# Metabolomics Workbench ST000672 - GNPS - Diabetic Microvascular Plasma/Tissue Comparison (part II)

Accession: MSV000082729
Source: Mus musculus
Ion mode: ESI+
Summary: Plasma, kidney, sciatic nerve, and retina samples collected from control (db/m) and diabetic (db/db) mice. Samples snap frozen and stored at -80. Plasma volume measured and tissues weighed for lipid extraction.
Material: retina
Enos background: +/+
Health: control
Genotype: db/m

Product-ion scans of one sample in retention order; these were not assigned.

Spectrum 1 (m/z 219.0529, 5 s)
peak | mz | Relative intensity
----- | ----- | -----
1 | 54.9852 | 59
2 | 98.9711 | 999
3 | 158.9892 | 151
4 | 159.0247 | 292

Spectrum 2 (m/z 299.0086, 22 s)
peak | mz | Relative intensity
----- | ----- | -----
1 | 130.9398 | 32
2 | 135.0028 | 999
3 | 187.0014 | 36
4 | 217.0054 | 84
5 | 217.0809 | 306
6 | 299.0084 | 644

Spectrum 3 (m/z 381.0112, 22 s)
peak | mz | Relative intensity
----- | ----- | -----
1 | 135.0031 | 723
2 | 217.0051 | 72
3 | 217.0802 | 280
4 | 217.1055 | 30
5 | 299.0073 | 999
6 | 299.0876 | 83
7 | 299.1243 | 91
8 | 299.1572 | 35
9 | 381.0113 | 156

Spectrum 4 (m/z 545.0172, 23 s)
peak | mz | Relative intensity
----- | ----- | -----
1 | 135.0023 | 443
2 | 186.9952 | 121
3 | 217.0784 | 196
4 | 268.9943 | 145
5 | 299.0082 | 999
6 | 299.1153 | 55
7 | 381.0169 | 128
8 | 381.0884 | 221
9 | 463.0129 | 356
10 | 463.0456 | 89
11 | 463.1024 | 62
12 | 484.9562 | 92
13 | 515.0048 | 59
14 | 545.0151 | 996

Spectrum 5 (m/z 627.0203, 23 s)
peak | mz | Relative intensity
----- | ----- | -----
1 | 135.0017 | 313
2 | 186.9939 | 115
3 | 269.0005 | 194
4 | 299.0078 | 999
5 | 299.1296 | 97
6 | 381.0903 | 182
7 | 409.1623 | 127
8 | 433.2169 | 81
9 | 463.0128 | 415
10 | 463.1320 | 70
11 | 484.9319 | 105
12 | 545.0131 | 387
13 | 545.1040 | 96
14 | 627.0192 | 962

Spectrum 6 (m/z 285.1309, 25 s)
peak | mz | Relative intensity
----- | ----- | -----
1 | 59.0625 | 29
2 | 104.9950 | 34
3 | 120.9672 | 305
4 | 137.0588 | 30
5 | 164.9976 | 56
6 | 181.0145 | 35
7 | 202.9683 | 748
8 | 203.0654 | 63
9 | 203.1021 | 35
10 | 211.0961 | 35
11 | 225.0506 | 93
12 | 249.1517 | 67
13 | 268.1560 | 32
14 | 285.1311 | 999

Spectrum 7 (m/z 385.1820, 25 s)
peak | mz | Relative intensity
----- | ----- | -----
1 | 59.0602 | 59
2 | 88.1108 | 56
3 | 175.1383 | 63
4 | 220.9662 | 289
5 | 302.9752 | 298
6 | 303.1165 | 62
7 | 303.1734 | 52
8 | 311.1507 | 42
9 | 313.1456 | 42
10 | 324.9245 | 65
11 | 325.1331 | 70
12 | 368.2737 | 276
13 | 368.3916 | 92
14 | 385.1790 | 999

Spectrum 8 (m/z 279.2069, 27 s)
peak | mz | Relative intensity
----- | ----- | -----
1 | 88.1130 | 45
2 | 98.9763 | 999
3 | 123.1178 | 57
4 | 149.0237 | 353
5 | 158.9961 | 488
6 | 159.0321 | 524
7 | 173.0541 | 39
8 | 201.0475 | 244
9 | 205.0865 | 37
10 | 206.1174 | 183
11 | 219.0179 | 83
12 | 219.0521 | 219
13 | 219.0902 | 98
14 | 279.2066 | 501

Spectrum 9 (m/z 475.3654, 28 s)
peak | mz | Relative intensity
----- | ----- | -----
1 | 88.1135 | 213
2 | 89.1161 | 54
3 | 100.1128 | 65
4 | 302.1903 | 25
5 | 376.2609 | 784
6 | 475.3636 | 999

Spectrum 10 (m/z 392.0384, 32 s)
peak | mz | Relative intensity
----- | ----- | -----
1 | 57.0721 | 211
2 | 149.0236 | 999
3 | 150.0242 | 350
4 | 271.9416 | 721
5 | 283.1347 | 313
6 | 292.2006 | 358
7 | 309.1848 | 164
8 | 310.1646 | 123
9 | 374.2458 | 405
10 | 375.2146 | 361
11 | 375.2465 | 377
12 | 375.2702 | 474
13 | 376.2513 | 135
14 | 376.2657 | 897

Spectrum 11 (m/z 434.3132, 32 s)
peak | mz | Relative intensity
----- | ----- | -----
1 | 59.0630 | 114
2 | 105.0700 | 10
3 | 107.0872 | 8
4 | 119.0857 | 59
5 | 120.0901 | 36
6 | 121.0929 | 11
7 | 135.0803 | 20
8 | 136.0841 | 19
9 | 137.0864 | 8
10 | 282.1393 | 8
11 | 376.2680 | 13
12 | 389.1861 | 39
13 | 417.2171 | 228
14 | 434.3128 | 999

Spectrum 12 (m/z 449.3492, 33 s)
peak | mz | Relative intensity
----- | ----- | -----
1 | 74.0980 | 120
2 | 133.0657 | 8
3 | 293.1877 | 9
4 | 376.2605 | 148
5 | 449.3491 | 999

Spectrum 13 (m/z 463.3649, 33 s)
peak | mz | Relative intensity
----- | ----- | -----
1 | 88.1137 | 660
2 | 376.2603 | 154
3 | 463.3644 | 999

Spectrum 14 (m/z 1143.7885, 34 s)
peak | mz | Relative intensity
----- | ----- | -----
1 | 376.2599 | 594
2 | 393.2869 | 930
3 | 751.5120 | 300
4 | 768.5378 | 999
5 | 1143.7917 | 356

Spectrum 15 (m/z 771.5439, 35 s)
peak | mz | Relative intensity
----- | ----- | -----
1 | 376.2600 | 399
2 | 377.2634 | 999
3 | 378.2651 | 981
4 | 379.2683 | 414
5 | 393.2868 | 203
6 | 394.2893 | 486
7 | 395.2910 | 501
8 | 396.2959 | 201
9 | 754.5185 | 213
10 | 771.5468 | 539

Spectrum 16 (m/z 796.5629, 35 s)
peak | mz | Relative intensity
----- | ----- | -----
1 | 376.2599 | 412
2 | 409.1623 | 657
3 | 410.1651 | 679
4 | 421.3169 | 999
5 | 796.5646 | 129

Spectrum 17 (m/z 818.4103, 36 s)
peak | mz | Relative intensity
----- | ----- | -----
1 | 119.0863 | 109
2 | 135.0801 | 31
3 | 281.1401 | 58
4 | 387.1815 | 306
5 | 404.2053 | 164
6 | 415.2122 | 999
7 | 432.2382 | 581
8 | 818.4109 | 390

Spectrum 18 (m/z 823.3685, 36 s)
peak | mz | Relative intensity
----- | ----- | -----
1 | 409.1623 | 293
2 | 437.1935 | 999
3 | 823.3624 | 365

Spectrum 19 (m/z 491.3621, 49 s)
peak | mz | Relative intensity
----- | ----- | -----
1 | 59.0624 | 20
2 | 100.1124 | 61
3 | 207.1134 | 27
4 | 224.1412 | 21
5 | 308.1953 | 227
6 | 374.2442 | 197
7 | 392.2537 | 625
8 | 491.3599 | 999

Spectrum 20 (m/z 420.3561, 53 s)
peak | mz | Relative intensity
----- | ----- | -----
1 | 83.0884 | 26
2 | 88.1123 | 138
3 | 149.0237 | 52
4 | 150.0325 | 26
5 | 214.9516 | 31
6 | 297.9327 | 49
7 | 313.0003 | 56
8 | 313.0153 | 106
9 | 325.0445 | 328
10 | 343.0605 | 26
11 | 367.3352 | 27
12 | 385.3462 | 181
13 | 403.3631 | 28
14 | 420.3561 | 999

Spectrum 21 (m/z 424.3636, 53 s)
peak | mz | Relative intensity
----- | ----- | -----
1 | 59.0645 | 45
2 | 88.1130 | 137
3 | 89.0580 | 83
4 | 133.0838 | 93
5 | 239.1509 | 649
6 | 241.9208 | 42
7 | 309.2098 | 63
8 | 322.2003 | 65
9 | 383.1523 | 53
10 | 407.2659 | 54
11 | 407.3114 | 54
12 | 407.3398 | 324
13 | 407.3548 | 154
14 | 424.3579 | 999

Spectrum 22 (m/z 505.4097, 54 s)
peak | mz | Relative intensity
----- | ----- | -----
1 | 88.1135 | 176
2 | 105.0669 | 21
3 | 239.1441 | 13
4 | 258.2503 | 7
5 | 305.1530 | 14
6 | 408.3368 | 141
7 | 418.3130 | 34
8 | 425.3754 | 34
9 | 428.2584 | 34
10 | 505.4103 | 999

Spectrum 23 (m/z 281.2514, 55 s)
peak | mz | Relative intensity
----- | ----- | -----
1 | 84.0841 | 293
2 | 98.9762 | 613
3 | 100.9711 | 321
4 | 113.0641 | 388
5 | 149.0210 | 501
6 | 149.1285 | 390
7 | 150.0259 | 746
8 | 158.9931 | 690
9 | 160.9843 | 405
10 | 160.9973 | 347
11 | 161.0371 | 637
12 | 202.0511 | 486
13 | 239.1453 | 776
14 | 263.2338 | 999

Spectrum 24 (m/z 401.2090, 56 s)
peak | mz | Relative intensity
----- | ----- | -----
1 | 59.0636 | 569
2 | 88.1146 | 621
3 | 89.1152 | 157
4 | 101.1167 | 67
5 | 230.2464 | 176
6 | 236.9747 | 102
7 | 280.9304 | 222
8 | 296.9628 | 157
9 | 341.0799 | 245
10 | 341.0929 | 122
11 | 383.2676 | 97
12 | 383.3256 | 97
13 | 384.2934 | 98
14 | 401.2088 | 999

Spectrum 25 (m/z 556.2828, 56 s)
peak | mz | Relative intensity
----- | ----- | -----
1 | 119.0850 | 33
2 | 133.0885 | 37
3 | 215.0463 | 34
4 | 230.2533 | 51
5 | 371.2314 | 159
6 | 380.1571 | 41
7 | 393.1446 | 251
8 | 433.1785 | 122
9 | 511.2249 | 999
10 | 539.4050 | 49
11 | 556.2819 | 518

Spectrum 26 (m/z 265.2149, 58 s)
peak | mz | Relative intensity
----- | ----- | -----
1 | 88.1198 | 122
2 | 102.1264 | 164
3 | 103.0051 | 140
4 | 145.0170 | 360
5 | 145.0552 | 237
6 | 149.0264 | 119
7 | 159.1196 | 483
8 | 173.1274 | 128
9 | 173.1405 | 171
10 | 189.1655 | 296
11 | 205.1131 | 325
12 | 229.1960 | 669
13 | 247.2077 | 175
14 | 265.2125 | 999

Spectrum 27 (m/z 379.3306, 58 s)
peak | mz | Relative intensity
----- | ----- | -----
1 | 100.1104 | 27
2 | 123.1200 | 44
3 | 196.9382 | 23
4 | 198.9568 | 27
5 | 214.9549 | 175
6 | 236.1639 | 53
7 | 240.1958 | 43
8 | 257.0038 | 38
9 | 258.9529 | 49
10 | 258.9721 | 26
11 | 306.2449 | 146
12 | 318.9965 | 34
13 | 362.3035 | 36
14 | 379.3318 | 999

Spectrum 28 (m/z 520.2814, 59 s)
peak | mz | Relative intensity
----- | ----- | -----
1 | 88.1135 | 287
2 | 100.1096 | 38
3 | 102.1328 | 52
4 | 184.0711 | 69
5 | 311.9023 | 23
6 | 459.8348 | 27
7 | 479.3348 | 168
8 | 503.2979 | 72
9 | 520.2808 | 999

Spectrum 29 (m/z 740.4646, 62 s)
peak | mz | Relative intensity
----- | ----- | -----
1 | 230.2474 | 895
2 | 466.2474 | 34
3 | 625.5422 | 49
4 | 740.4688 | 999

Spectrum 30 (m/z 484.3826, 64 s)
peak | mz | Relative intensity
----- | ----- | -----
1 | 88.1141 | 64
2 | 89.0600 | 61
3 | 133.0849 | 74
4 | 141.1703 | 76
5 | 177.1100 | 41
6 | 185.1925 | 55
7 | 229.2117 | 49
8 | 273.2403 | 40
9 | 327.2039 | 116
10 | 467.3605 | 999

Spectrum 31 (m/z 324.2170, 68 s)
peak | mz | Relative intensity
----- | ----- | -----
1 | 88.1100 | 33
2 | 98.9794 | 52
3 | 149.0233 | 419
4 | 181.0652 | 58
5 | 205.0739 | 47
6 | 205.0844 | 82
7 | 223.1082 | 145
8 | 223.1467 | 35
9 | 279.0902 | 58
10 | 279.1600 | 264
11 | 282.1877 | 142
12 | 289.1928 | 147
13 | 307.2455 | 30
14 | 324.2200 | 999

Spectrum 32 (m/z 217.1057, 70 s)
peak | mz | Relative intensity
----- | ----- | -----
1 | 54.9893 | 9
2 | 88.1125 | 23
3 | 98.9779 | 233
4 | 118.0888 | 13
5 | 155.0676 | 158
6 | 157.0140 | 143
7 | 217.1041 | 999

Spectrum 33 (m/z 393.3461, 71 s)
peak | mz | Relative intensity
----- | ----- | -----
1 | 292.2071 | 36
2 | 293.1833 | 32
3 | 302.1916 | 59
4 | 320.2609 | 66
5 | 376.2588 | 999
6 | 393.3483 | 297

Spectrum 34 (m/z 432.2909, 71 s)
peak | mz | Relative intensity
----- | ----- | -----
1 | 88.1136 | 400
2 | 102.1302 | 46
3 | 119.0887 | 286
4 | 133.0884 | 141
5 | 135.0821 | 142
6 | 281.1374 | 68
7 | 309.1973 | 90
8 | 372.2426 | 59
9 | 387.1844 | 110
10 | 397.2959 | 183
11 | 415.2174 | 490
12 | 415.2472 | 156
13 | 415.2742 | 62
14 | 432.2880 | 999

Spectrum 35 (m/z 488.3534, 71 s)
peak | mz | Relative intensity
----- | ----- | -----
1 | 88.1178 | 15
2 | 121.0667 | 34
3 | 133.0846 | 60
4 | 165.0962 | 16
5 | 209.1190 | 18
6 | 233.1919 | 19
7 | 277.2152 | 68
8 | 277.2486 | 14
9 | 359.1988 | 82
10 | 391.3502 | 157
11 | 471.2740 | 18
12 | 471.3353 | 232
13 | 471.3585 | 27
14 | 488.3544 | 999

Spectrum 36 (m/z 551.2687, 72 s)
peak | mz | Relative intensity
----- | ----- | -----
1 | 59.0617 | 107
2 | 119.0853 | 32
3 | 400.1782 | 39
4 | 413.3250 | 168
5 | 534.2643 | 321
6 | 551.2701 | 999

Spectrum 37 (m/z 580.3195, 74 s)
peak | mz | Relative intensity
----- | ----- | -----
1 | 59.0648 | 58
2 | 88.0766 | 141
3 | 88.1144 | 999
4 | 184.0697 | 305
5 | 519.1597 | 938
6 | 538.2159 | 174

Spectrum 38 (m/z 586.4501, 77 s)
peak | mz | Relative intensity
----- | ----- | -----
1 | 57.0740 | 11
2 | 89.0626 | 34
3 | 100.1143 | 8
4 | 133.0853 | 53
5 | 177.1163 | 18
6 | 184.0710 | 43
7 | 221.1356 | 12
8 | 243.2288 | 20
9 | 287.2613 | 29
10 | 309.1967 | 11
11 | 415.2491 | 20
12 | 512.1978 | 11
13 | 569.4238 | 179
14 | 586.4527 | 999

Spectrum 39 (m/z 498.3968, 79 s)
peak | mz | Relative intensity
----- | ----- | -----
1 | 89.0617 | 39
2 | 133.0866 | 62
3 | 177.1129 | 39
4 | 243.2292 | 27
5 | 287.2536 | 23
6 | 327.2032 | 72
7 | 372.9733 | 155
8 | 385.0121 | 22
9 | 393.3110 | 23
10 | 463.1103 | 20
11 | 478.3293 | 26
12 | 481.3769 | 425
13 | 496.8029 | 23
14 | 498.3992 | 999

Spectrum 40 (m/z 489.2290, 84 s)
peak | mz | Relative intensity
----- | ----- | -----
1 | 88.1147 | 145
2 | 105.0697 | 124
3 | 105.0841 | 41
4 | 121.0625 | 15
5 | 249.0985 | 21
6 | 366.9163 | 77
7 | 392.3373 | 133
8 | 392.3511 | 80
9 | 392.3755 | 80
10 | 409.3709 | 108
11 | 454.2709 | 57
12 | 489.2258 | 999

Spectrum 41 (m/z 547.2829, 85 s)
peak | mz | Relative intensity
----- | ----- | -----
1 | 59.0628 | 60
2 | 89.0604 | 52
3 | 165.0876 | 71
4 | 177.1125 | 57
5 | 184.0730 | 131
6 | 248.2103 | 96
7 | 291.2370 | 66
8 | 292.2401 | 135
9 | 336.2657 | 68
10 | 403.2287 | 97
11 | 404.2406 | 102
12 | 529.3574 | 75
13 | 530.3747 | 999
14 | 547.2818 | 556

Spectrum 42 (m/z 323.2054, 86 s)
peak | mz | Relative intensity
----- | ----- | -----
1 | 104.9963 | 291
2 | 109.1041 | 237
3 | 157.0601 | 284
4 | 158.9961 | 838
5 | 180.9791 | 229
6 | 197.1383 | 319
7 | 202.9281 | 243
8 | 239.1462 | 176
9 | 240.1382 | 176
10 | 262.9769 | 184
11 | 262.9834 | 999
12 | 263.1234 | 368
13 | 282.1323 | 191
14 | 306.2732 | 397

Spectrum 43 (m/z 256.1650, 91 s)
peak | mz | Relative intensity
----- | ----- | -----
1 | 59.0593 | 51
2 | 77.0401 | 64
3 | 85.0435 | 84
4 | 88.1163 | 96
5 | 89.0624 | 80
6 | 105.0359 | 254
7 | 113.9518 | 220
8 | 127.0869 | 101
9 | 133.0878 | 166
10 | 154.9760 | 193
11 | 163.0750 | 672
12 | 196.9179 | 82
13 | 214.1496 | 64
14 | 239.1424 | 999

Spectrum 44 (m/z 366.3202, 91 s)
peak | mz | Relative intensity
----- | ----- | -----
1 | 88.1139 | 496
2 | 89.0624 | 64
3 | 133.0866 | 48
4 | 195.1245 | 100
5 | 201.0454 | 66
6 | 223.1074 | 61
7 | 265.1213 | 38
8 | 279.0944 | 999
9 | 306.2634 | 37
10 | 349.1962 | 40
11 | 349.2964 | 694

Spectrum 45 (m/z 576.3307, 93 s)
peak | mz | Relative intensity
----- | ----- | -----
1 | 74.1011 | 39
2 | 88.1119 | 233
3 | 277.2135 | 47
4 | 313.2662 | 80
5 | 367.1949 | 99
6 | 435.3158 | 108
7 | 447.2419 | 96
8 | 459.2481 | 241
9 | 491.1985 | 96
10 | 516.1108 | 74
11 | 516.1461 | 59
12 | 518.3250 | 500
13 | 559.3871 | 51
14 | 576.3253 | 999

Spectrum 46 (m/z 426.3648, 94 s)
peak | mz | Relative intensity
----- | ----- | -----
1 | 59.0642 | 53
2 | 88.1161 | 50
3 | 100.1131 | 90
4 | 367.1916 | 999
5 | 368.2005 | 283
6 | 409.3085 | 78
7 | 426.3630 | 727

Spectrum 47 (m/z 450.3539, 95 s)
peak | mz | Relative intensity
----- | ----- | -----
1 | 59.0617 | 27
2 | 81.0730 | 9
3 | 85.0302 | 26
4 | 88.1157 | 30
5 | 95.0886 | 8
6 | 144.0948 | 8
7 | 368.2057 | 24
8 | 390.1606 | 10
9 | 391.2926 | 33
10 | 406.2023 | 9
11 | 406.2219 | 9
12 | 415.3226 | 11
13 | 433.2668 | 20
14 | 450.3586 | 999

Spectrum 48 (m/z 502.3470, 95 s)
peak | mz | Relative intensity
----- | ----- | -----
1 | 104.1058 | 31
2 | 131.0083 | 17
3 | 195.1242 | 21
4 | 209.1089 | 22
5 | 313.2711 | 39
6 | 359.2102 | 67
7 | 361.2760 | 25
8 | 399.2484 | 24
9 | 405.3575 | 83
10 | 422.3877 | 34
11 | 443.2719 | 296
12 | 459.2530 | 17
13 | 485.3436 | 175
14 | 502.3515 | 999

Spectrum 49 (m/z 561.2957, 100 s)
peak | mz | Relative intensity
----- | ----- | -----
1 | 59.0626 | 105
2 | 403.2207 | 20
3 | 404.2403 | 35
4 | 423.0832 | 20
5 | 476.1119 | 21
6 | 498.2555 | 44
7 | 501.1187 | 51
8 | 501.1489 | 70
9 | 501.1841 | 251
10 | 502.2346 | 22
11 | 531.3380 | 17
12 | 544.3909 | 121
13 | 559.5104 | 23
14 | 561.2983 | 999

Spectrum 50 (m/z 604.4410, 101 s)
peak | mz | Relative intensity
----- | ----- | -----
1 | 88.1142 | 48
2 | 102.1285 | 133
3 | 133.0842 | 45
4 | 305.2547 | 26
5 | 447.2570 | 24
6 | 455.3318 | 35
7 | 459.2350 | 25
8 | 460.2363 | 27
9 | 463.3075 | 34
10 | 505.2477 | 69
11 | 519.3182 | 108
12 | 544.3303 | 64
13 | 587.4089 | 261
14 | 604.4404 | 999

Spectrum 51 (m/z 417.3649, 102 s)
peak | mz | Relative intensity
----- | ----- | -----
1 | 59.0630 | 108
2 | 88.1135 | 999
3 | 89.1170 | 99
4 | 107.0886 | 49
5 | 334.1739 | 74
6 | 335.1124 | 49
7 | 357.2151 | 89
8 | 358.1641 | 192
9 | 359.1838 | 102
10 | 399.3268 | 101
11 | 400.2371 | 47
12 | 400.2526 | 203
13 | 400.2926 | 68
14 | 400.3250 | 68

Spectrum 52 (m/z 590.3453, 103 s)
peak | mz | Relative intensity
----- | ----- | -----
1 | 88.1134 | 228
2 | 184.0706 | 21
3 | 247.2104 | 11
4 | 291.2365 | 13
5 | 449.3178 | 20
6 | 493.4107 | 45
7 | 510.4357 | 115
8 | 528.0986 | 11
9 | 530.1758 | 28
10 | 531.2432 | 10
11 | 532.3287 | 17
12 | 573.2173 | 9
13 | 573.3795 | 11
14 | 590.3425 | 999

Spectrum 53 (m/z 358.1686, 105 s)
peak | mz | Relative intensity
----- | ----- | -----
1 | 88.1129 | 49
2 | 229.0414 | 31
3 | 256.9641 | 236
4 | 300.2857 | 35
5 | 340.1585 | 63
6 | 341.0936 | 999
7 | 358.1687 | 871

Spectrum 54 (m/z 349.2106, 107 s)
peak | mz | Relative intensity
----- | ----- | -----
1 | 88.1148 | 15
2 | 98.9848 | 27
3 | 120.0898 | 13
4 | 185.0046 | 21
5 | 203.1331 | 17
6 | 254.8984 | 25
7 | 272.9796 | 19
8 | 296.9077 | 33
9 | 314.9198 | 72
10 | 331.2957 | 21
11 | 331.9549 | 71
12 | 332.0038 | 21
13 | 332.2121 | 14
14 | 349.2108 | 999

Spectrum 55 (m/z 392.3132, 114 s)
peak | mz | Relative intensity
----- | ----- | -----
1 | 71.0872 | 15
2 | 88.1140 | 18
3 | 149.0231 | 494
4 | 150.0260 | 262
5 | 167.0331 | 57
6 | 168.0367 | 33
7 | 221.1720 | 15
8 | 262.1765 | 149
9 | 271.9415 | 52
10 | 276.1931 | 120
11 | 279.1624 | 26
12 | 280.1660 | 30
13 | 374.3005 | 65
14 | 392.3112 | 999

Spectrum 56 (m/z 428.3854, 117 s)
peak | mz | Relative intensity
----- | ----- | -----
1 | 59.0628 | 307
2 | 88.1141 | 161
3 | 100.1134 | 91
4 | 102.1298 | 66
5 | 165.0944 | 44
6 | 271.1525 | 62
7 | 299.1439 | 24
8 | 368.1988 | 20
9 | 369.2111 | 95
10 | 370.2003 | 20
11 | 383.2851 | 34
12 | 383.3320 | 34
13 | 411.3025 | 31
14 | 428.3799 | 999

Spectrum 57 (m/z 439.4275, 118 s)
peak | mz | Relative intensity
----- | ----- | -----
1 | 59.0631 | 40
2 | 88.1126 | 703
3 | 239.1485 | 84
4 | 240.1503 | 92
5 | 266.2876 | 48
6 | 267.2879 | 324
7 | 284.2927 | 92
8 | 285.3000 | 121
9 | 319.1906 | 106
10 | 356.2096 | 37
11 | 365.2706 | 33
12 | 421.2886 | 426
13 | 422.3567 | 99
14 | 439.4237 | 999

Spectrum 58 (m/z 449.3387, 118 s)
peak | mz | Relative intensity
----- | ----- | -----
1 | 59.0639 | 342
2 | 81.0773 | 16
3 | 100.1145 | 23
4 | 228.1992 | 52
5 | 366.2015 | 22
6 | 449.3373 | 999

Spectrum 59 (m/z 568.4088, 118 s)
peak | mz | Relative intensity
----- | ----- | -----
1 | 184.0728 | 120
2 | 492.3434 | 63
3 | 510.3546 | 999
4 | 568.4044 | 141

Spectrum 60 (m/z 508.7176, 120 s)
peak | mz | Relative intensity
----- | ----- | -----
1 | 88.1144 | 175
2 | 100.1129 | 33
3 | 367.2827 | 999
4 | 379.1617 | 71
5 | 421.2330 | 45
